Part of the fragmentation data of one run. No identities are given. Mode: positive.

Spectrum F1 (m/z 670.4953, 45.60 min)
149.023; 9
157.122; 9
175.133; 23
223.064; 6
225.043; 7
227.200; 100
233.174; 9
285.009; 17
299.061; 15
312.326; 68
313.329; 17
355.070; 17
356.070; 7
359.028; 12

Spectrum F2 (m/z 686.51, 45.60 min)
149.023; 98
157.123; 41
175.133; 100
225.043; 25
227.200; 30
233.174; 40
255.232; 29
285.009; 31
299.062; 27
307.263; 32
312.326; 95
313.328; 46
355.070; 28
359.028; 66

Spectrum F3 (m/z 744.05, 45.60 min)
219.174; 21
225.043; 18
227.200; 34
233.174; 27
285.009; 30
299.061; 100
300.062; 46
301.059; 31
312.326; 21
355.070; 38
359.028; 69
360.028; 31
361.026; 26
413.266; 28

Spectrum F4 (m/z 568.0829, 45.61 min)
133.086; 6
147.102; 5
149.023; 7
157.122; 8
175.133; 15
227.200; 100
228.204; 12
233.175; 5
255.232; 5
312.326; 20
407.817; 8
425.829; 8
481.817; 4
551.516; 5

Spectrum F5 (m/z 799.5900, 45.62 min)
167.034; 16
199.169; 36
200.172; 14
227.200; 100
228.204; 45
229.207; 5
255.232; 37
256.235; 21
257.238; 2
312.326; 4
441.296; 2

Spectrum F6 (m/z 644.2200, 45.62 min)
133.086; 15
149.023; 10
157.122; 28
159.138; 6
175.133; 63
227.201; 11
233.174; 24
255.232; 24
307.263; 10
312.326; 100
313.329; 28
334.308; 43
335.309; 6
362.139; 7

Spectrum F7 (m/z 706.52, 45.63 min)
149.023; 42
150.027; 14
157.122; 20
175.133; 50
227.200; 11
233.175; 19
255.231; 13
307.261; 11
312.326; 95
313.329; 100
314.332; 41
359.028; 10
361.027; 10
393.297; 17

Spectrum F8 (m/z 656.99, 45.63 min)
149.023; 8
157.122; 19
175.133; 44
176.137; 5
225.043; 4
227.200; 100
228.204; 13
233.175; 16
291.215; 3
299.062; 5
307.263; 7
312.326; 16
313.330; 6
563.373; 3

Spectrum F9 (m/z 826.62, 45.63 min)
171.138; 38
172.141; 12
175.133; 21
199.169; 10
227.200; 100
228.204; 28
233.174; 13
255.231; 12
283.263; 47
284.266; 28
307.263; 20
312.326; 25
313.330; 8
457.286; 14

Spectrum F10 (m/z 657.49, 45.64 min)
149.023; 8
157.122; 22
159.138; 6
173.132; 4
175.133; 55
176.136; 5
227.200; 100
228.204; 17
233.175; 18
291.216; 4
299.059; 5
307.263; 7
312.326; 16
313.328; 4

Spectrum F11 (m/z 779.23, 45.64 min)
199.169; 41
227.200; 100
228.204; 13
255.232; 48
285.009; 16
286.010; 8
299.061; 16
300.062; 9
355.069; 14
356.070; 10
357.067; 9
359.028; 14
360.028; 11
361.026; 8

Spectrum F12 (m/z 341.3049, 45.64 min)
57.034; 17
57.071; 100
67.055; 23
69.071; 62
71.086; 82
81.071; 45
83.086; 50
85.102; 54
95.086; 53
97.102; 45
98.985; 22
99.008; 15
109.102; 34
111.117; 15

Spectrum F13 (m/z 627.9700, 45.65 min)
149.023; 7
157.122; 5
175.133; 12
223.063; 6
227.200; 100
228.204; 14
233.174; 5
285.009; 12
299.061; 7
312.326; 14
313.329; 25
314.333; 15
355.069; 14
359.027; 5

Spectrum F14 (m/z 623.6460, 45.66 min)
57.034; 4
59.050; 22
87.045; 4
115.076; 2
117.091; 3
227.201; 3
312.326; 100
313.329; 23
314.332; 2

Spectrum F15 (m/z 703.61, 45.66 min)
149.023; 27
150.027; 3
167.034; 3
285.009; 3
299.061; 3
312.326; 100
313.329; 26
314.332; 3
355.070; 3
359.028; 3

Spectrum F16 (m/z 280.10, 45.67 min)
69.071; 3
71.086; 3
83.086; 4
90.948; 3
97.102; 4
118.943; 22
136.953; 14
149.023; 61
150.027; 6
160.989; 48
161.992; 3
177.005; 4
179.000; 100
180.003; 7

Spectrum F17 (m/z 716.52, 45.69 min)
149.023; 18
157.122; 11
175.133; 25
176.136; 3
227.201; 100
228.204; 15
233.175; 12
291.216; 3
299.061; 3
307.263; 8
311.294; 4
312.326; 25
313.329; 6
343.193; 4

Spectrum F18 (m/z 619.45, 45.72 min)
175.133; 92
176.136; 9
199.169; 7
227.200; 22
233.175; 41
234.178; 6
251.185; 7
255.231; 6
264.064; 6
291.216; 8
307.262; 8
309.231; 7
312.326; 100
313.329; 13

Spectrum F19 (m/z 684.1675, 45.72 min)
149.023; 12
157.122; 8
175.133; 20
225.043; 5
227.200; 7
233.175; 8
285.010; 6
299.062; 5
307.263; 5
312.326; 100
313.329; 29
355.070; 6
359.028; 14
360.029; 4

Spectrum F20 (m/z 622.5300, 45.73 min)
227.200; 12
312.326; 100
313.329; 16

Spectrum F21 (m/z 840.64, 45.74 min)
175.133; 2
199.169; 4
227.200; 45
228.203; 7
255.232; 5
283.263; 100
284.266; 21
307.262; 3
312.326; 3
413.265; 3
449.338; 11
450.342; 4

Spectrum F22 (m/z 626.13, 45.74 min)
175.133; 3
227.200; 14
228.204; 3
312.326; 100
313.329; 38
314.332; 6

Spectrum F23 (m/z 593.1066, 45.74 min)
157.122; 11
175.133; 27
223.063; 13
225.043; 16
227.200; 12
233.175; 10
239.095; 11
255.231; 9
285.009; 44
299.061; 95
312.326; 100
313.329; 24
355.070; 37
357.188; 10

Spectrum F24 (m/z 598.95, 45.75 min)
133.086; 13
149.023; 23
157.122; 32
175.133; 72
225.042; 11
227.200; 35
233.174; 26
255.232; 36
299.061; 48
300.062; 30
301.059; 36
312.326; 100
313.329; 28
357.068; 12

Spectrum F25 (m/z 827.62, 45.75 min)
171.138; 26
172.141; 8
175.133; 23
227.200; 100
228.204; 23
233.175; 11
283.263; 30
284.266; 24
285.269; 8
299.061; 8
307.262; 24
312.326; 26
313.328; 8
431.165; 8

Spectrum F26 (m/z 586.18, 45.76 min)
149.023; 6
157.122; 6
175.133; 15
193.068; 6
195.084; 30
196.088; 6
227.200; 100
228.204; 19
233.175; 4
312.326; 7
358.197; 4
389.160; 28
390.165; 18
391.162; 7

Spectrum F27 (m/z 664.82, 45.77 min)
149.024; 15
157.122; 31
167.056; 9
175.133; 76
225.043; 12
227.200; 100
228.204; 9
233.175; 29
255.232; 15
285.010; 15
299.061; 11
307.263; 12
312.326; 36
359.028; 56

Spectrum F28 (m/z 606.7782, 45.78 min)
133.086; 6
157.122; 7
169.026; 2
175.133; 14
227.200; 100
228.204; 19
233.175; 5
312.326; 14
313.329; 3

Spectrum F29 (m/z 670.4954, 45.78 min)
149.023; 9
157.122; 10
171.138; 7
175.133; 25
227.200; 100
233.175; 10
285.009; 18
299.061; 16
307.263; 8
312.326; 64
313.329; 16
355.070; 17
359.028; 16
360.029; 7

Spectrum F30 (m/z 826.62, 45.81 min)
171.138; 71
172.141; 22
175.133; 19
227.200; 100
228.204; 25
233.174; 10
283.263; 89
284.266; 54
285.270; 6
307.263; 19
312.326; 23
431.165; 7
457.286; 14
458.291; 6

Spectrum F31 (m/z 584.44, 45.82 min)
149.023; 4
175.133; 5
193.068; 5
195.084; 25
196.089; 4
227.201; 100
228.204; 16
298.310; 3
312.326; 37
313.329; 11
358.196; 4
389.160; 30
390.166; 16
391.164; 4

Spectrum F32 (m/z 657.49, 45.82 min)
149.023; 9
157.122; 24
159.138; 5
175.133; 56
176.136; 5
185.154; 9
227.200; 100
228.204; 16
233.175; 24
291.215; 4
307.263; 8
312.326; 18
313.329; 5
367.268; 5

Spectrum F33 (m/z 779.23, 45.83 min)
199.169; 34
227.200; 100
255.232; 39
285.009; 54
286.010; 28
299.061; 56
300.062; 30
301.059; 23
355.069; 49
356.070; 37
357.067; 31
359.028; 45
360.028; 33
361.026; 28

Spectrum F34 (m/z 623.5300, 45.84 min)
227.200; 29
228.204; 5
312.326; 100
313.329; 23

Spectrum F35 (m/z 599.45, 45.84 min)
133.086; 18
149.023; 24
157.122; 46
175.133; 91
225.042; 14
227.201; 61
233.175; 32
255.232; 46
299.061; 48
300.062; 32
301.059; 42
312.326; 100
313.329; 31
357.068; 14

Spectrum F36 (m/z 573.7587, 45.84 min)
133.086; 24
149.023; 21
157.122; 46
175.133; 100
176.136; 10
199.169; 10
227.201; 67
228.204; 14
233.175; 34
255.232; 41
312.326; 23
413.266; 12
441.298; 10
491.262; 21

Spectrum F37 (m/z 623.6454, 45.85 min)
57.034; 3
59.050; 19
87.045; 3
89.060; 3
117.091; 3
227.200; 36
228.204; 6
312.326; 100
313.329; 24
314.332; 2

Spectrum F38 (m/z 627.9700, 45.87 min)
149.024; 6
157.122; 5
175.133; 13
223.064; 5
227.200; 100
228.204; 15
285.009; 11
299.062; 7
312.326; 16
313.329; 23
314.332; 14
355.070; 14
356.070; 5
359.027; 6

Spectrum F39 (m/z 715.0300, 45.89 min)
149.023; 18
157.122; 14
159.138; 3
175.133; 35
176.136; 3
227.200; 100
228.204; 6
233.175; 17
283.263; 3
307.263; 9
311.295; 4
312.326; 21
313.329; 4
343.193; 3

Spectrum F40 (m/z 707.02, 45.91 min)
149.023; 46
150.027; 17
157.122; 33
175.133; 70
227.201; 35
233.174; 29
255.232; 11
299.061; 9
307.263; 17
312.326; 100
313.329; 98
314.332; 42
361.026; 9
393.297; 15

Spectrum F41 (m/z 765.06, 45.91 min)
167.034; 63
175.133; 59
184.073; 18
227.200; 100
228.203; 10
233.175; 24
241.180; 25
255.232; 11
299.062; 12
301.059; 8
307.263; 25
312.326; 35
355.070; 7
393.297; 8

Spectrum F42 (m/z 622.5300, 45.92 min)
227.200; 38
228.204; 6
312.326; 100
313.329; 16

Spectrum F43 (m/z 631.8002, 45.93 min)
133.086; 15
149.023; 33
157.122; 41
175.133; 100
227.200; 90
228.204; 50
233.175; 39
285.009; 16
299.061; 13
307.263; 19
312.326; 52
313.329; 12
355.070; 15
357.068; 13

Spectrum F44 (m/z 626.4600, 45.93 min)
149.023; 3
157.122; 3
175.133; 5
227.200; 37
228.204; 6
229.207; 2
285.009; 4
299.061; 2
312.326; 100
313.329; 74
314.332; 11
355.070; 5
359.029; 2

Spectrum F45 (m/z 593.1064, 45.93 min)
157.122; 14
175.133; 29
223.063; 11
225.043; 15
227.200; 12
233.174; 11
239.095; 14
285.009; 50
286.010; 11
299.061; 85
312.326; 100
313.329; 25
355.070; 39
577.530; 12

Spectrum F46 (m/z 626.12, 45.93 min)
175.133; 3
227.200; 20
228.204; 6
312.326; 100
313.329; 40
314.332; 6

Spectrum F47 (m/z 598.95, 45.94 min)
133.086; 8
149.023; 13
157.122; 22
175.133; 49
225.043; 7
227.200; 30
233.175; 17
255.232; 24
299.062; 26
300.062; 16
301.059; 19
312.326; 100
313.329; 31
357.068; 6

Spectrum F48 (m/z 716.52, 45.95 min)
149.023; 24
157.122; 11
167.034; 3
175.133; 25
227.200; 100
228.204; 15
233.174; 11
299.061; 3
307.262; 8
311.295; 4
312.326; 21
313.329; 4
323.257; 3
359.028; 3

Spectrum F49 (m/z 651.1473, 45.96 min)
149.023; 13
157.122; 43
159.138; 11
171.138; 11
175.133; 100
176.136; 9
185.154; 9
227.200; 31
233.174; 43
291.216; 11
307.263; 15
309.278; 9
312.326; 60
313.329; 15

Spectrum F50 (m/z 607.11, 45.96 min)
133.086; 4
157.122; 4
175.133; 10
227.200; 100
228.204; 19
233.174; 3
312.326; 17
313.329; 3

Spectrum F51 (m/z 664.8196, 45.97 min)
149.023; 23
157.122; 44
175.133; 100
176.136; 14
225.043; 14
227.200; 84
233.174; 41
239.094; 11
255.232; 19
285.009; 17
299.061; 13
307.263; 19
312.326; 61
359.028; 62

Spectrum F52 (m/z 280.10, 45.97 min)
69.071; 3
83.086; 3
90.948; 3
97.102; 3
118.943; 23
136.953; 14
149.023; 50
150.027; 5
160.989; 48
161.992; 3
177.005; 4
179.000; 100
180.002; 7
197.011; 3

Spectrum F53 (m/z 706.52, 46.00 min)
149.023; 48
150.027; 14
157.122; 17
175.133; 32
227.200; 27
233.175; 12
285.009; 8
287.006; 8
299.061; 8
307.262; 11
312.326; 98
313.329; 100
314.332; 35
361.028; 8

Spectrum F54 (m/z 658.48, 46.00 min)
185.154; 19
227.200; 100
228.204; 29
233.174; 47
234.178; 8
251.185; 6
291.216; 10
299.060; 6
307.263; 16
309.227; 7
312.326; 32
313.329; 10
367.270; 8
563.374; 7

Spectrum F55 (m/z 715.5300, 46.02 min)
149.023; 23
157.122; 11
159.138; 3
175.133; 29
227.201; 100
228.204; 12
233.175; 14
283.263; 3
291.216; 3
299.061; 3
307.263; 7
312.326; 15
313.329; 4
323.257; 3

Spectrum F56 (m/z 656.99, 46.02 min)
149.023; 8
157.122; 21
159.138; 4
175.133; 53
176.136; 5
185.153; 10
227.201; 100
228.204; 15
233.175; 21
299.060; 4
307.263; 7
309.227; 4
312.326; 31
313.329; 6

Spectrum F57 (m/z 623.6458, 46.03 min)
57.034; 4
57.071; 3
59.050; 27
71.086; 3
85.102; 3
87.045; 5
89.060; 4
115.076; 2
117.091; 4
227.200; 59
228.204; 11
312.326; 100
313.329; 24
314.332; 3

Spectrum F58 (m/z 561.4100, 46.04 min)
157.122; 40
175.133; 100
227.201; 21
233.175; 38
301.141; 20
312.326; 62
313.330; 21
413.266; 98
426.798; 19
429.255; 43
430.259; 18
441.297; 15
485.318; 22
486.320; 16

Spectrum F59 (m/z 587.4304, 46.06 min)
133.086; 13
157.122; 36
175.133; 66
195.084; 60
196.088; 20
213.185; 14
227.201; 100
228.204; 45
233.175; 17
312.325; 12
358.195; 14
389.160; 31
390.165; 59
391.163; 31

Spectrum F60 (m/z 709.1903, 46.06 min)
149.023; 12
157.122; 30
159.138; 7
175.133; 74
176.137; 8
227.201; 100
228.204; 19
233.175; 36
291.216; 8
307.263; 17
312.326; 57
313.329; 12
413.266; 10
441.298; 7

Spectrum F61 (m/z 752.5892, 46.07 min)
59.050; 4
199.169; 13
227.201; 100
228.204; 14
255.232; 13

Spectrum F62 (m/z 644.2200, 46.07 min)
133.086; 23
149.023; 17
157.122; 44
175.133; 100
176.136; 9
227.200; 23
233.175; 36
255.232; 61
264.064; 10
307.263; 21
312.326; 97
313.329; 26
334.308; 22
362.139; 12

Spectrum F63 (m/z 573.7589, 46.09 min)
133.086; 21
149.023; 14
157.122; 47
159.138; 9
175.133; 100
176.136; 9
227.200; 39
228.204; 19
233.174; 35
255.231; 13
257.247; 8
312.326; 16
413.268; 11
445.249; 15

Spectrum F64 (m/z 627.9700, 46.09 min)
149.023; 9
157.122; 5
175.133; 12
227.200; 100
228.204; 16
233.175; 5
285.010; 10
299.061; 7
312.326; 8
313.329; 11
314.332; 7
355.070; 14
356.070; 5
359.029; 5

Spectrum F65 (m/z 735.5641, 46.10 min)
57.034; 3
57.071; 3
59.050; 19
71.086; 3
87.045; 3
95.086; 2
115.076; 2
117.091; 2
199.169; 19
227.201; 100
228.204; 16
255.232; 17
256.235; 3

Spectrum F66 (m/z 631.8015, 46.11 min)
133.086; 18
149.023; 29
157.122; 44
175.133; 100
176.136; 10
227.201; 44
228.204; 28
233.175; 37
285.009; 10
307.263; 12
311.295; 26
312.326; 24
355.070; 9
357.068; 11

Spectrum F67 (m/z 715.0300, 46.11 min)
149.023; 24
157.122; 16
175.133; 36
176.136; 4
227.200; 100
228.204; 6
233.175; 17
283.263; 4
291.217; 5
307.263; 8
312.326; 10
323.259; 4
367.268; 4
713.514; 4

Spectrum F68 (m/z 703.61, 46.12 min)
149.023; 28
150.027; 3
167.034; 3
175.133; 3
223.063; 2
227.201; 3
285.009; 5
299.062; 4
312.326; 100
313.329; 26
314.332; 3
355.070; 5
356.070; 2
359.028; 5

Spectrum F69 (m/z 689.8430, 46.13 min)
149.023; 12
157.122; 9
159.138; 2
171.138; 5
175.133; 23
176.136; 2
227.201; 100
228.204; 10
233.175; 10
291.216; 2
307.263; 7
311.294; 3
312.326; 5

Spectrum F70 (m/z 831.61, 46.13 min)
175.133; 37
219.174; 48
227.200; 18
233.174; 18
301.141; 27
307.263; 40
312.326; 24
315.157; 10
389.160; 15
413.266; 100
414.269; 30
441.298; 96
442.301; 28
769.378; 14

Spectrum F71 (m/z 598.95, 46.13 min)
133.086; 12
149.024; 17
157.122; 31
159.138; 7
175.133; 68
227.201; 31
233.175; 24
255.232; 31
299.062; 24
300.062; 15
301.059; 16
312.326; 100
313.329; 31
582.510; 20

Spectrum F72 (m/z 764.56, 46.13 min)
167.034; 41
169.101; 24
175.133; 51
184.073; 22
227.201; 48
233.175; 20
265.194; 17
299.061; 15
307.264; 25
312.325; 18
391.336; 100
392.339; 33
409.346; 44
410.349; 14

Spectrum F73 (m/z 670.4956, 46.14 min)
149.023; 10
157.122; 10
175.133; 26
225.043; 8
227.201; 100
233.174; 10
285.010; 21
299.061; 18
312.326; 33
313.329; 8
355.070; 23
356.070; 8
359.028; 14
360.029; 6

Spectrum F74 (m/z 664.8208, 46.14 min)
149.023; 23
157.122; 45
159.138; 12
174.992; 34
175.133; 100
227.200; 48
233.175; 45
255.231; 15
285.009; 13
299.061; 11
307.263; 18
312.326; 34
339.324; 22
359.028; 56

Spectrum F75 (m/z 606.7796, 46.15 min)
133.086; 5
157.122; 5
169.026; 2
175.133; 11
213.185; 4
227.200; 100
228.204; 17
233.175; 4
312.326; 7

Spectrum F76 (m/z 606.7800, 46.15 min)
133.086; 4
157.123; 4
175.133; 10
213.185; 4
227.200; 100
228.204; 17
233.174; 3
312.326; 7

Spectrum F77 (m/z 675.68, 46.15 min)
149.133; 31
157.122; 25
163.148; 22
175.133; 57
177.163; 14
227.201; 34
228.204; 21
233.175; 24
303.304; 63
304.308; 18
321.315; 66
322.319; 13
338.341; 100
339.345; 26

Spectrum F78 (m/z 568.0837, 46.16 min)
133.086; 5
149.023; 5
157.122; 9
175.133; 15
224.237; 4
227.201; 100
228.204; 12
233.175; 4
312.325; 5
407.817; 4
422.803; 4
425.827; 6
481.818; 3
551.513; 4

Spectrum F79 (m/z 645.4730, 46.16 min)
149.023; 16
157.122; 38
175.133; 100
176.137; 7
227.200; 8
233.175; 39
255.232; 26
264.065; 13
307.262; 23
312.326; 34
313.329; 15
321.316; 7
338.341; 17
362.137; 7

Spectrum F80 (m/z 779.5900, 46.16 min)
171.138; 68
227.200; 79
283.263; 100
285.009; 62
286.010; 32
287.007; 30
299.061; 61
300.062; 35
355.070; 57
356.070; 45
357.068; 40
359.028; 53
360.028; 38
361.026; 38

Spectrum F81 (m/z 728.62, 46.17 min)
151.028; 3
157.122; 8
167.034; 47
168.037; 5
175.133; 24
176.136; 3
227.201; 5
233.175; 11
255.232; 3
291.217; 3
299.062; 3
307.264; 6
312.326; 100
393.297; 13

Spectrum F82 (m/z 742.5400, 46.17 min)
167.055; 23
175.133; 20
225.043; 16
227.200; 16
239.095; 17
285.009; 19
299.062; 100
300.062; 28
301.059; 16
312.326; 10
344.976; 24
355.069; 15
359.028; 50
360.029; 14

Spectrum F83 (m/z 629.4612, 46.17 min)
175.133; 18
223.064; 6
225.043; 4
227.201; 100
228.204; 17
233.175; 10
285.009; 9
299.061; 7
307.262; 3
355.070; 18
356.070; 6
357.068; 5
359.029; 7
627.481; 11

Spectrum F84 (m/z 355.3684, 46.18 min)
57.071; 57
69.071; 81
71.086; 53
81.070; 53
83.086; 100
95.086; 62
97.102; 97
100.076; 31
109.102; 42
111.117; 45
114.092; 31
121.101; 39
135.117; 46
149.132; 31

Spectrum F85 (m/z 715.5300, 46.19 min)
149.023; 18
157.122; 13
159.138; 4
175.133; 32
176.137; 4
227.201; 100
228.204; 13
233.175; 14
255.232; 4
307.263; 9
312.326; 3
338.342; 4
713.517; 47
715.527; 11

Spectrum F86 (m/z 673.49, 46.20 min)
139.112; 10
142.123; 8
149.133; 28
153.128; 7
156.138; 8
163.148; 18
175.133; 7
177.164; 12
191.180; 9
227.201; 32
233.226; 7
303.304; 69
321.315; 70
338.341; 100

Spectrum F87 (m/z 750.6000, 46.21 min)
199.169; 50
227.200; 100
255.232; 59
301.141; 2
413.266; 10
414.268; 3

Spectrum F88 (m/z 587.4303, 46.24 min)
133.086; 13
149.024; 8
157.122; 21
171.101; 7
175.133; 46
199.169; 11
213.185; 10
227.200; 100
228.204; 67
229.206; 8
233.174; 16
270.279; 11
298.310; 12
304.097; 7

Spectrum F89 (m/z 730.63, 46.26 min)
151.028; 13
157.123; 8
167.034; 100
168.037; 11
175.133; 17
227.201; 6
233.174; 9
255.232; 3
312.326; 45
313.329; 10
393.296; 39
394.302; 9
409.272; 3
410.272; 5

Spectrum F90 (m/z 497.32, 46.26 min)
115.076; 4
117.091; 7
184.073; 3
199.169; 4
227.200; 63
228.204; 12
391.254; 7
392.259; 5
408.257; 5
409.272; 9
410.271; 100
411.274; 31
412.276; 4
438.266; 4

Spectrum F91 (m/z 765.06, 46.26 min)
169.101; 25
175.133; 12
197.133; 8
209.132; 7
211.148; 9
223.148; 13
227.200; 13
237.164; 7
264.187; 7
265.195; 15
391.336; 100
392.339; 36
409.346; 43
410.350; 15

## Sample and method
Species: Theonella swinhoei
Instrument: Q Exactive
Preparation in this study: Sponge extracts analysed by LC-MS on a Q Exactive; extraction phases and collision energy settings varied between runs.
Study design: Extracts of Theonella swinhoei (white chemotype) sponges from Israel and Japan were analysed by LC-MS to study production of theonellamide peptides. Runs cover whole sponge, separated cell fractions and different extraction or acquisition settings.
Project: Theonella swinhoei (white chemotype)
